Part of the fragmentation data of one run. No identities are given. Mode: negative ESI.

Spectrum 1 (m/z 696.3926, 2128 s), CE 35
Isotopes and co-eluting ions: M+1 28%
609.5073 16
610.5081 6
653.3470 100
654.3931 36

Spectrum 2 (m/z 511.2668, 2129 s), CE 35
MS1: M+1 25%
205.1228 9
233.0950 4
249.2182 4
261.1698 100
262.2192 16
266.1342 6
467.3809 6

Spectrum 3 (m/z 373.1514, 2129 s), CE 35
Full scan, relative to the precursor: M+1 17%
136.9931 5
153.9869 100
218.0706 4
222.1676 10
240.1863 10
261.1113 4
266.1061 36
283.1345 6
301.2088 4
311.1990 8
329.2714 7
355.1179 14

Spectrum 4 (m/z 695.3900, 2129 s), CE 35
242.1290 100
280.1992 20
324.2103 57
341.2989 29
353.2710 13
370.2283 10
452.4592 10
470.3348 6
478.5502 7
483.4744 20
538.2986 6
566.4600 24
650.4006 7
677.4183 11
678.4306 7

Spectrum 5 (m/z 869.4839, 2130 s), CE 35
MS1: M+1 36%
496.3582 10
582.3915 7
624.4560 100
625.5230 29
642.4291 10
643.4488 4
713.4996 13
714.4730 5
827.4945 18
828.6423 8
851.4849 12
852.5068 28
853.4742 10

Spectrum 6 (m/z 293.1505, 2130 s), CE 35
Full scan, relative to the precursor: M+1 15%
106.9525 26
128.0085 27
129.9612 83
141.1179 33
143.0164 6
187.0890 100
232.1186 18
249.1796 42
274.1563 15
275.1520 35

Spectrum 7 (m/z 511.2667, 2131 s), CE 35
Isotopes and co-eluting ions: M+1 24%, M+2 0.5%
205.2072 8
261.1706 100
262.1826 14
266.0778 6
467.3760 5

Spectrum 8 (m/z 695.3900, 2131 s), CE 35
242.2567 100
280.3002 19
324.1797 57
341.3100 21
352.7332 5
353.4034 15
370.3977 10
452.3644 12
470.4428 7
478.3576 6
483.4094 27
509.4639 7
538.5326 5
566.3831 27
677.4508 10
678.5311 6

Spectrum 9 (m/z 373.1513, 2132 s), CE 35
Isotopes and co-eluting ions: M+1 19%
137.0118 6
154.0482 100
208.0435 5
218.0704 5
222.1251 11
240.2220 11
266.1031 41
311.1032 10
329.1964 9
355.1678 15

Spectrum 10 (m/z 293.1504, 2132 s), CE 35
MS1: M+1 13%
106.9868 27
127.9910 16
130.0142 89
141.0778 28
143.0966 6
187.0499 100
232.0925 19
249.2223 39
274.1993 8
275.1456 29

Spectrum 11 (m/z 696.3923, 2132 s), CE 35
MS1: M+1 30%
609.4496 14
610.5295 6
653.3557 100
654.4385 35

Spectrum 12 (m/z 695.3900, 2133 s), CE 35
242.1296 100
280.3298 21
324.3424 61
341.3015 26
353.3359 23
370.3240 13
452.4238 10
470.4049 5
478.3373 6
483.4764 32
509.4216 9
566.4579 16
650.2651 4
677.4979 10
678.5043 6

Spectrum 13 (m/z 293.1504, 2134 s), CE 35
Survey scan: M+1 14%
107.0596 25
128.0325 8
130.0078 84
141.0869 28
143.0067 5
187.0743 100
232.0690 15
249.1152 34
274.1402 10
275.2284 15

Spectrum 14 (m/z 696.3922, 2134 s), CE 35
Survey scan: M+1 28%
609.4915 16
610.5483 6
653.3894 100
654.4286 35

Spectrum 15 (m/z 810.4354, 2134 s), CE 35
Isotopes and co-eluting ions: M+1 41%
722.4291 30
766.5270 100

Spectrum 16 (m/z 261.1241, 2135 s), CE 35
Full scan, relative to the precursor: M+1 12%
90.9625 18
114.0135 100
129.9985 15
147.1118 5
169.0996 4
172.1523 14
217.0850 5
242.2279 19
243.1755 27

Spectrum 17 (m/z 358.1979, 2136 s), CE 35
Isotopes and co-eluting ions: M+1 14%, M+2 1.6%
130.0375 5
166.1363 6
209.0751 8
227.0374 10
340.2672 100

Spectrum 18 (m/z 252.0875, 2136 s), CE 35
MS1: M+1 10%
87.8878 21
118.9626 16
145.9850 19
163.0633 12
180.0732 18
208.0587 100

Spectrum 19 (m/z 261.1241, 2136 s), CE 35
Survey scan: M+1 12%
113.9553 100
129.9781 17
131.0258 5
172.0851 11
200.0191 4
213.1567 4
217.1758 5
242.0629 22
243.1780 34

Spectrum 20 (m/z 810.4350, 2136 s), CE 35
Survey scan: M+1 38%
722.4790 35
766.4620 100

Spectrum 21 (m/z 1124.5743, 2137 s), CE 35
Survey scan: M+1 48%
719.3841 4
1088.5630 10
1106.5063 100

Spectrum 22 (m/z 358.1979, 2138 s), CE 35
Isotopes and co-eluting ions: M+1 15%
166.0484 6
209.1300 10
227.0623 9
340.1991 100

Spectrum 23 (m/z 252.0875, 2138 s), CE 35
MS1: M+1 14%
87.9923 18
119.0819 17
145.9559 17
163.0967 10
180.0316 16
208.0665 100

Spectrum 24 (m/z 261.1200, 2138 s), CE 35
90.9112 17
113.9929 100
130.0405 17
169.0269 4
171.9998 12
200.0477 4
213.1985 9
217.2244 8
242.1599 19
243.2108 21

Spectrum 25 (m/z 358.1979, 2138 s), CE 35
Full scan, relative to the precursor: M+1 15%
130.1544 4
166.0605 7
209.1548 8
227.1283 10
340.3021 100
341.2697 16

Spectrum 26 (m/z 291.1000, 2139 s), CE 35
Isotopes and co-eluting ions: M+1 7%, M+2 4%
141.9648 5
147.9135 100
174.9504 8
199.0943 8
202.0375 19
219.0691 7
243.1158 25
247.0610 25

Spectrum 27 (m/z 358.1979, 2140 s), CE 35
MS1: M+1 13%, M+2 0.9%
130.1361 5
166.1198 7
209.0823 8
227.1112 11
340.2866 100

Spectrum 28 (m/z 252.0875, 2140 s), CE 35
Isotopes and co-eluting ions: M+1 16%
87.9330 22
118.9913 17
146.0824 19
163.0249 10
180.0449 17
208.1127 100

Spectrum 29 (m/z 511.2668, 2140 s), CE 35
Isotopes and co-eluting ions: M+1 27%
205.0285 6
261.1287 100
266.1708 6
467.2885 7
493.2981 5

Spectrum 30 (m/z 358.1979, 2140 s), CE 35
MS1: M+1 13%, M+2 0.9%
130.0635 4
166.0776 7
209.1732 8
227.1201 9
340.2561 100
341.2558 18

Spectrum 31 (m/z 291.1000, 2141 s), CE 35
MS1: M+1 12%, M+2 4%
147.9950 100
175.1162 7
199.1453 10
201.9859 18
219.0996 7
243.0761 22
247.1029 22

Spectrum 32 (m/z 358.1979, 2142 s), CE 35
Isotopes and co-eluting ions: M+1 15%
166.1083 6
209.2275 7
227.2022 9
340.2835 100
341.2508 9

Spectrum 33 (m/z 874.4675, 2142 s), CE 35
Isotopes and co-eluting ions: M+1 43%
503.4835 14
614.4633 4
745.4958 100

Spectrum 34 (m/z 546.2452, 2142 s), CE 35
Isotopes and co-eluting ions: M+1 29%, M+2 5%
252.0751 100
293.2827 21

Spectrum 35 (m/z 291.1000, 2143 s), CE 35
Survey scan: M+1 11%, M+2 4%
142.0357 4
147.9514 100
175.0494 8
199.1890 7
202.0255 21
219.0038 7
243.1853 24
247.0735 23

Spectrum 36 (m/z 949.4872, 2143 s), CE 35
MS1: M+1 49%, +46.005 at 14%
448.1363 8
522.3160 9
612.3747 7
649.3900 7
687.0634 18
745.4925 23
746.5927 10
803.3749 61
804.7319 7
815.7445 4
816.5782 27
833.1497 13
858.4367 5
874.5146 6
890.4548 5
897.2646 6
905.5883 31
909.2554 14
927.0211 26
931.2244 100
932.6863 5

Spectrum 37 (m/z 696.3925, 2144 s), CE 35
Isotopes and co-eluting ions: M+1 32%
608.4854 22
652.3895 100

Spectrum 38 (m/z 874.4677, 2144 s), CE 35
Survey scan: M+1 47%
503.4783 13
745.5034 100

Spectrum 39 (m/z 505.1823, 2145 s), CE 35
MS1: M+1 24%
252.1378 100

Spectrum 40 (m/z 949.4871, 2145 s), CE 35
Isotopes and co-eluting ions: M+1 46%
376.1522 24
434.0101 10
450.5239 18
515.3094 9
606.5830 21
639.3633 21
649.5506 18
696.3675 16
767.4797 58
787.3229 14
795.1215 17
803.4202 20
804.0401 62
807.2918 30
816.5076 58
871.5237 14
886.8365 10
905.8256 14
913.5701 100
918.0145 20
931.4210 38
932.0325 25

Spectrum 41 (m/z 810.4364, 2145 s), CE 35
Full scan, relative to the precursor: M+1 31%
722.4352 31
766.4396 100

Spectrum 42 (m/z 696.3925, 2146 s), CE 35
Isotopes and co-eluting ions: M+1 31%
608.4513 23
652.4034 100

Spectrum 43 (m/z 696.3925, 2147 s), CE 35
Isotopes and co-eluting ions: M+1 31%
608.4717 18
609.5410 7
652.4528 100
653.4022 34

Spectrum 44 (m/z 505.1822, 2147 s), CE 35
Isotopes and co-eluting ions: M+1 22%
252.0760 100

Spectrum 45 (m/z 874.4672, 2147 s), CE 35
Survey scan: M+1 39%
503.3627 12
745.4803 100

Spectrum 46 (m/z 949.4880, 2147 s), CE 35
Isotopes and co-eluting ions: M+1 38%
434.0952 28
599.3375 32
600.4688 37
655.5147 20
687.2379 78
695.2047 27
696.5351 36
711.5698 30
725.3294 53
743.2109 12
759.5627 14
769.1135 39
789.6371 67
794.1804 68
804.0901 95
845.7228 100
887.4544 94
926.8728 17
931.7579 45

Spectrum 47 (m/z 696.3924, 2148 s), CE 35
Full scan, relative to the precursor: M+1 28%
608.5492 19
652.4166 100

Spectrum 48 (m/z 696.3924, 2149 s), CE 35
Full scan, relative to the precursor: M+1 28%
608.4544 17
609.4793 7
652.4775 100
653.4339 29

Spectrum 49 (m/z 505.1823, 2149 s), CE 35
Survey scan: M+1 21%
252.0847 100

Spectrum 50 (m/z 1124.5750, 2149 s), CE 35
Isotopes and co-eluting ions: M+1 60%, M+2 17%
719.4973 6
1088.5453 15
1106.6022 100

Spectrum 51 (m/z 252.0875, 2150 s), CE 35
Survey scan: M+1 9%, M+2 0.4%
87.9446 20
118.9976 18
146.0268 18
163.0159 10
180.0524 17
208.0967 100
209.0693 12

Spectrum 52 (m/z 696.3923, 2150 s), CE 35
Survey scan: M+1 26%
608.4679 17
609.4503 7
652.4450 100
653.4065 32

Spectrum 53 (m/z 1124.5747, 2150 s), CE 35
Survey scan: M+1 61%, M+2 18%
719.5526 7
1088.5320 14
1106.5269 100

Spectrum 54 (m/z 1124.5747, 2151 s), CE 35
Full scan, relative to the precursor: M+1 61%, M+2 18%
719.4254 5
1088.6135 12
1106.5842 100
1107.5653 32

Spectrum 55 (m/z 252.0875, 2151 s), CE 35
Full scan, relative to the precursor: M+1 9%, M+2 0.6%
87.9588 24
118.9813 18
120.0739 5
145.9964 21
163.0350 11
180.0418 20
181.1235 5
208.1209 100
209.1214 34

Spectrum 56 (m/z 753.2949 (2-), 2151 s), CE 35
290.1208 17
607.8855 44
620.9545 5
722.4045 5
731.3545 12
744.4136 9
925.3598 13
1216.4043 100

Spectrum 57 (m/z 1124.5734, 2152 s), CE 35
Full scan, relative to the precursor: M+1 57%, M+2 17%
719.4456 5
1088.5546 11
1089.5364 6
1106.4867 100
1107.5707 42

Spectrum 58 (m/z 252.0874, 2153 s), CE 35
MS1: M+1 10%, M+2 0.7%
87.9939 23
118.9805 19
145.9937 19
163.0645 11
180.0383 17
181.0725 4
208.0897 100
209.1635 26

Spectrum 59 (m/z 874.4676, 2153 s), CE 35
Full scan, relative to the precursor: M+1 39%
503.4662 13
745.5010 100
746.5493 43

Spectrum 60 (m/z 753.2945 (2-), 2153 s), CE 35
290.1538 16
607.9750 42
709.4290 5
722.4442 8
731.4791 14
744.3537 5
925.5140 12
1216.4586 100

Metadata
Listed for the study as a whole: food metagenome, blank sample
Acquired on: LTQ-FT (Thermo Fisher Scientific)
Run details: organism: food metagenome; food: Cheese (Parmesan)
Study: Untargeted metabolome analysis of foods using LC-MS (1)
